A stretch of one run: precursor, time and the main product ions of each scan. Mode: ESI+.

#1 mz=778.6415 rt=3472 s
- ++++, >50%: 637.6636
- ++, 5-20%: 184.0398 388.3904 390.2669 593.6742 623.4859 691.5775 720.7181 735.7352 743.7039 760.5728
- +, <5%: 391.4411 392.3311 761.5906

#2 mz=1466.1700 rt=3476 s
- ++++, >50%: 720.7280 721.7351 745.7228
- +++, 20-50%: 722.7285 744.7407 746.7194
- ++, 5-20%: 734.7587 735.7496 758.8537 759.7733 760.8306 903.6971 928.8301 1407.3789

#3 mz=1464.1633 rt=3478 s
- ++++, >50%: 720.7216 744.7416
- ++, 5-20%: 719.7898 734.7764 745.6947 758.7297 927.7600
- +, <5%: 718.7967 721.6028 746.7415 759.7358 902.9238 903.8823 1405.4045

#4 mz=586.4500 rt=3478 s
- ++++, >50%: 474.3206
- +++, 20-50%: 297.3342 418.2589 427.4337 441.4493 473.3174
- ++, 5-20%: 296.3307 417.2546 428.4377 442.4519 455.4651 525.5438 530.3825 539.5570

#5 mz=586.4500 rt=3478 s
- ++++, >50%: 530.4818
- +++, 20-50%: 567.6662
- ++, 5-20%: 474.4366 529.5226 568.6870
- +, <5%: 296.3442 297.3596 395.4883 455.5258 469.6679 473.3428 525.7466 531.3596 539.7365

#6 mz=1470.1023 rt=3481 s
- ++++, >50%: 603.6589 744.6176
- +++, 20-50%: 726.5916
- ++, 5-20%: 363.3939 364.3304 721.7468 722.7568 747.8090 748.7925 967.0006
- +, <5%: 585.8064 723.7811 752.6583 770.7290

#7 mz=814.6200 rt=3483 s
- ++++, >50%: 184.0588
- +++, 20-50%: 185.0401 629.6512
- ++, 5-20%: 186.0064
- +, <5%: 589.6791 630.5962 702.8092 796.8250

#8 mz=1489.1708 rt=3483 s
- ++++, >50%: 744.7219 745.7352 746.7256
- ++, 5-20%: 720.7506 758.7325 759.7357 760.8415 770.7479 927.8652 928.8813
- +, <5%: 868.7229 929.8396 1430.5197 1431.3315

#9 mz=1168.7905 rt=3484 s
- ++++, >50%: 584.7913 585.8170 1151.0376
- +++, 20-50%: 297.2826 300.3370 468.3621 581.4355 786.7847 809.0911 844.9554 970.8722 1007.1782 1092.7972
- ++, 5-20%: 830.9958

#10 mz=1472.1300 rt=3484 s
- ++++, >50%: 603.6528 604.6625 605.7610 744.6853 745.7744
- +++, 20-50%: 726.6887 727.8276 746.7902
- ++, 5-20%: 364.3309 728.6525 770.8754 967.4130 968.1176 969.1016

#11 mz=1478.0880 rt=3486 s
- ++++, >50%: 727.6310 752.7291 753.8026
- +++, 20-50%: 364.3914 390.3735 726.7185 734.7588 975.9807
- ++, 5-20%: 363.4258 732.7786 735.7426 744.7301 745.8180 746.8182

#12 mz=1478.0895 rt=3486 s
- ++++, >50%: 726.5984 752.6237
- +++, 20-50%: 364.3835 974.8665
- ++, 5-20%: 363.3743 389.3607 390.4000 585.5958 611.6244 732.6230 734.7324 744.8195 746.7399 758.6841

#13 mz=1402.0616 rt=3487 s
- ++++, >50%: 676.6897 726.6472
- +++, 20-50%: 364.2734 948.8501
- ++, 5-20%: 313.3688 363.2868 585.6188 708.7598 725.7079 727.3646 746.7182 898.8995
- +, <5%: 365.1937 747.8520

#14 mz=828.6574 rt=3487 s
- ++++, >50%: 643.6604 770.7332
- +++, 20-50%: 184.0424 629.8134 687.7454 810.7911
- ++, 5-20%: 185.0665 631.8643 707.7485 716.8098 769.4362 785.6632
- +, <5%: 786.6260 796.7819

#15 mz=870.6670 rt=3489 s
- ++++, >50%: 685.7242
- +++, 20-50%: 812.7816
- ++, 5-20%: 184.0697 309.3867 676.6031 811.6165 852.8914
- +, <5%: 490.6761 561.7225 613.9564 687.6217 714.8322 757.8386 807.9430

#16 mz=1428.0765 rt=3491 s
- ++++, >50%: 702.6183 726.6205
- +++, 20-50%: 364.2604
- ++, 5-20%: 363.3671 390.3451 561.5986 585.6993 752.6683 924.8943 949.0029 974.9803
- +, <5%: 486.4571 708.7368 727.6957

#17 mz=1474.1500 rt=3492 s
- ++++, >50%: 629.6453 630.7605 631.6652 748.7400 771.7708
- +++, 20-50%: 604.7173 705.6854 747.7571 770.8990 772.7642
- ++, 5-20%: 606.6874 607.7632 745.9171 746.8135

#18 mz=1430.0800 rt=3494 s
- ++++, >50%: 726.6901 727.7719
- +++, 20-50%: 364.3865 365.3018 702.7323 703.7025 704.7192 728.6666
- ++, 5-20%: 390.4192 563.6164 926.0182 926.9677 949.9694 950.9863

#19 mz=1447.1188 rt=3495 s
- ++++, >50%: 604.6509 605.6583 745.7017 746.7017
- +++, 20-50%: 603.6094 703.7460 704.7239 744.7435
- ++, 5-20%: 339.3152 364.3043 390.4067 702.7332 772.7356 969.0477

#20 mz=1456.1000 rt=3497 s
- ++++, >50%: 752.7362 753.7171 754.6826
- +++, 20-50%: 364.3176 390.3527 391.3978 702.7540 703.7191
- ++, 5-20%: 363.4119 612.6122 613.6880 704.7013 953.0524 977.0265

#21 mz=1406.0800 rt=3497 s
- ++++, >50%: 702.6821 703.6652 704.7642
- +++, 20-50%: 364.3077 365.2936 562.6703 925.9763 927.0470
- ++, 5-20%: 339.4038 340.4216 390.3376 561.6028 563.6584 952.9485

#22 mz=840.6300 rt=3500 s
- ++++, >50%: 184.0490
- +++, 20-50%: 185.0123 655.6566
- ++, 5-20%: 186.0559
- +, <5%: 557.5024 558.4720 576.5775 728.8531 742.8947 822.8884

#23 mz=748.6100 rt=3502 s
- ++++, >50%: 184.0452
- +++, 20-50%: 185.0107
- ++, 5-20%: 186.0206
- +, <5%: 483.4720 705.6351

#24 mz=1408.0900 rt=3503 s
- ++++, >50%: 365.3759 703.6305 704.8107 705.7138
- +++, 20-50%: 340.3802 364.4196 366.3364 706.6661
- ++, 5-20%: 563.8005 565.7809 687.8477 838.7977 925.8531 929.1167

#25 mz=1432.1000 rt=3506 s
- ++++, >50%: 390.3734 703.6935 728.7122 729.6793 730.7142
- +++, 20-50%: 339.2850 364.3271 391.3851 588.6296 589.6880 702.7015 704.7129 951.9125 953.0212

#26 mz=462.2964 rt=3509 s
- ++++, >50%: 419.3350
- +++, 20-50%: 444.5392
- ++, 5-20%: 265.2845 445.3490
- +, <5%: 97.1081 125.1238 155.0831 165.2050 167.1954 321.2410 336.4153 349.3270 404.7338 420.4696

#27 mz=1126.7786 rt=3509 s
- ++++, >50%: 498.5535 622.8623 640.8289 1108.9976
- +++, 20-50%: 480.3147 524.4009 711.7941 802.8955 806.9312 847.2549 944.3022 964.7968 1014.0991 1066.9878

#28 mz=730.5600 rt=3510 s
- ++++, >50%: 339.2893 340.2927 341.2951
- +++, 20-50%: 184.0732
- ++, 5-20%: 95.0855 292.2996 293.3029 390.2758 391.2796 392.2823
- +, <5%: 109.1011 121.1008 135.1167 266.2559

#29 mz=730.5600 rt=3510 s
- ++++, >50%: 390.3564 391.3499
- +++, 20-50%: 340.3626 392.3223 712.7135
- ++, 5-20%: 339.3646 341.3616 711.7600
- +, <5%: 184.0976 392.9279 561.6396 589.7390

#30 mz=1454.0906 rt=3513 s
- ++++, >50%: 752.6736 753.6464
- +++, 20-50%: 364.3241 390.3745 702.7285 703.6966 951.8922
- ++, 5-20%: 363.3753 391.3779 561.5980 611.5969 612.6856 974.8317 975.9882

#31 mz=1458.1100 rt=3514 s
- ++++, >50%: 728.6691 729.6744
- +++, 20-50%: 390.3599 391.3342 730.7778 979.0774
- ++, 5-20%: 340.3416 392.3075 587.7262 588.7300 589.7231 977.1206 978.0570
- +, <5%: 711.6779

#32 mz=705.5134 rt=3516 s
- ++++, >50%: 365.2739 366.3151 367.2995 564.6779 565.6647
- +++, 20-50%: 184.0433 340.3038 341.3174 364.2961 564.0108 649.6198 661.5375 687.6666 688.6768

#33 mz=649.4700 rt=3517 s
- ++++, >50%: 300.2899 537.3420
- +++, 20-50%: 264.2687 265.2535 282.2792 536.3375 593.4044
- ++, 5-20%: 252.2683 283.2819 301.2932 481.2456 592.4042 630.6170 631.6224

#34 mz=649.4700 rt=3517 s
- ++++, >50%: 593.5266
- +++, 20-50%: 592.6136
- ++, 5-20%: 300.3439 537.4625 594.2676 630.7452
- +, <5%: 264.3293 282.3493 283.3214 301.3583 408.4922 536.4674 591.6594 631.7607

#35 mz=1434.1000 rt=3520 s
- ++++, >50%: 704.6550 705.7411 729.7191 730.6887 731.7548 954.0659
- +++, 20-50%: 340.3752 390.4532 391.3344 564.8115 565.7330 706.7236 728.6390 955.0531

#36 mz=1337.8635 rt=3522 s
- ++++, >50%: 770.7594 772.7936
- +++, 20-50%: 771.7100 1319.9912
- ++, 5-20%: 566.7288 630.8628 1108.0348 1134.9885 1166.8884
- +, <5%: 567.8827 687.5217 1117.0636 1133.9824

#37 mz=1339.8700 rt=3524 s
- ++++, >50%: 772.8478
- +++, 20-50%: 773.7579 1322.3248
- ++, 5-20%: 568.7648 650.9305 771.8768 774.8472 1137.0363 1280.2963 1323.1953
- +, <5%: 582.0260 786.7875 1135.9742 1308.7550

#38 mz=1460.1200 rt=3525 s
- ++++, >50%: 391.3570 729.8141 730.7874
- +++, 20-50%: 390.4601 392.3276 728.7726 731.7298
- ++, 5-20%: 340.4033 589.5762 732.7120 882.5001 977.8379 979.3999 981.0808

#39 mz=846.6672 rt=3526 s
- ++++, >50%: 104.1070 184.0731
- ++, 5-20%: 309.2788 661.5959
- +, <5%: 173.9375 260.1042 403.8683 420.2446 448.8794 542.8043 722.9144 767.1400

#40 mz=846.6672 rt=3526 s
- ++++, >50%: 661.7191
- +++, 20-50%: 788.7316
- ++, 5-20%: 184.0671 659.8207 660.8558 705.6914 828.8938
- +, <5%: 508.4842 662.7986 684.7648 786.9095 812.0830 827.7582 829.7915

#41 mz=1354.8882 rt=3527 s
- ++++, >50%: 788.7585
- +++, 20-50%: 770.8892 787.7750 789.8154
- ++, 5-20%: 566.6959 567.7465 747.7695 771.8290 772.8368 786.8108
- +, <5%: 746.7062 827.5956 1013.9119 1337.4128

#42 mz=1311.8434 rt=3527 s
- ++++, >50%: 746.8594
- +++, 20-50%: 744.7374
- ++, 5-20%: 566.6132 747.9607 772.8765 1295.3925
- +, <5%: 399.3522 697.7371 771.8770 788.9572 881.6293 1057.8737 1183.2782 1252.1914

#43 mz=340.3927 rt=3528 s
- ++++, >50%: 266.2929
- ++, 5-20%: 81.0472 83.0975 93.1237 95.1281 97.1236 121.1243 122.1607 135.0813 136.0844 150.1060 177.1996
- +, <5%: 178.2010 192.2351

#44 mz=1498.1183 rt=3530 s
- ++++, >50%: 629.6262 770.6729
- +++, 20-50%: 655.6663 728.6191 796.6006
- ++, 5-20%: 390.3672 630.3365 769.4778 1019.0337
- +, <5%: 339.3845 587.6932 702.7563 735.7732 771.5124

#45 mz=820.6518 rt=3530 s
- ++++, >50%: 184.0733
- +++, 20-50%: 255.2316 283.2633 311.2947
- ++, 5-20%: 104.1070 125.0002
- +, <5%: 95.0855 98.9846 120.9663 146.9815 185.0753 246.0878 260.1093 307.8705

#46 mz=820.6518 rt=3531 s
- ++++, >50%: 184.0210 255.2663 283.2151 311.2894 635.6729 679.6617 802.7506
- +++, 20-50%: 761.6719 762.7480
- ++, 5-20%: 554.5590 633.8344 634.6923 761.0137 777.6913

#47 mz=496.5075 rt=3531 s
- ++++, >50%: 461.5381
- +++, 20-50%: 478.5345 479.5226
- ++, 5-20%: 123.0354 167.1309 398.4882 443.4892
- +, <5%: 339.3704 397.4376 403.4059 408.4636 440.3776 462.3626 477.7548

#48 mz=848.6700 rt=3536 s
- ++++, >50%: 184.0553 789.7585 790.8549
- +++, 20-50%: 663.7560 830.8014
- ++, 5-20%: 185.0782 246.1457 262.1882 665.7719 766.7247 788.7018 804.6366 813.3514 831.8584

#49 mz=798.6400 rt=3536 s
- ++++, >50%: 184.0526 657.7034
- ++, 5-20%: 655.7147 656.7222
- +, <5%: 185.0335 508.5015 658.6591 739.6902

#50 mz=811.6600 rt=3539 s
- ++++, >50%: 752.6599
- +++, 20-50%: 184.0552
- ++, 5-20%: 627.7089 628.6791 751.7354 793.7924
- +, <5%: 629.5166 753.6025

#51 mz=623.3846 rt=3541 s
- ++++, >50%: 511.2606
- +++, 20-50%: 455.1975 567.3227
- +, <5%: 399.1351 623.3834

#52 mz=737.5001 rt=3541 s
- ++++, >50%: 184.1083 719.8641
- +++, 20-50%: 185.0827 186.0437 551.8103 612.7450 624.5807 720.8208
- ++, 5-20%: 527.6862 639.4307 663.6312 678.0253 680.5999 681.7017

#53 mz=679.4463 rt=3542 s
- ++++, >50%: 567.3495
- +++, 20-50%: 511.2884 566.3460
- ++, 5-20%: 139.0742 184.0723 510.2861 623.4109
- +, <5%: 244.0641 266.8522 323.2595 338.8110 468.7618 614.2369 660.2405

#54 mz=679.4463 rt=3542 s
- ++++, >50%: 623.5464
- +++, 20-50%: 622.5541
- ++, 5-20%: 538.6694 567.5482 661.7747 662.7442
- +, <5%: 323.3593 566.5090 616.7760 621.7290 624.7152 633.7817 634.7934 660.8918

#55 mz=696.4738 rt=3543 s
- ++++, >50%: 678.8611 679.5691
- +++, 20-50%: 623.5748
- ++, 5-20%: 395.2610 440.4982 551.7426 565.9257 573.5462 635.8460 638.6033 639.6432 640.6753 660.6859 677.7867

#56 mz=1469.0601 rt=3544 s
- ++++, >50%: 377.3912 729.7097 736.1824 741.6232 1186.1337
- +++, 20-50%: 710.6117 766.7640 773.6744 790.0428 814.8612 951.8551 990.0529 1393.8550 1408.7595

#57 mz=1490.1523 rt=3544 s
- ++++, >50%: 629.7985 720.7444 746.8308 762.6589 770.6936 788.8060 1011.0093
- +++, 20-50%: 579.6847 728.7086 745.8311 750.7144 926.6548
- ++, 5-20%: 791.1060 1429.8774

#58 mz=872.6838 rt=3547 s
- ++++, >50%: 687.8221 814.7321
- ++, 5-20%: 184.0713 561.6738 631.6154 685.8151 686.7783 751.6345 812.7687 813.7239 854.3015 855.0068
- +, <5%: 627.7123 731.6989

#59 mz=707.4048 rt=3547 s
- ++++, >50%: 351.3678 352.4041 690.3645 691.4553
- +++, 20-50%: 322.0544 334.3582 587.6365 609.6172
- ++, 5-20%: 184.0891 333.3940 467.3363 610.5520 651.6266 663.6046

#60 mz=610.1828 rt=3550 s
- ++++, >50%: 285.0096 355.0699
- +++, 20-50%: 149.0449 221.0843 239.0949 299.0617
- ++, 5-20%: 167.0554 281.0511 344.9765 400.9847 415.0366 418.9953
- +, <5%: 225.0430 268.9785

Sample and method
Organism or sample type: Homo sapiens
MS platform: LTQ Orbitrap Velos
Method: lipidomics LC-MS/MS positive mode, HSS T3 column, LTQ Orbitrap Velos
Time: 36 h
Treatment: mock infection
Material: primary human airway epithelial cells
Title: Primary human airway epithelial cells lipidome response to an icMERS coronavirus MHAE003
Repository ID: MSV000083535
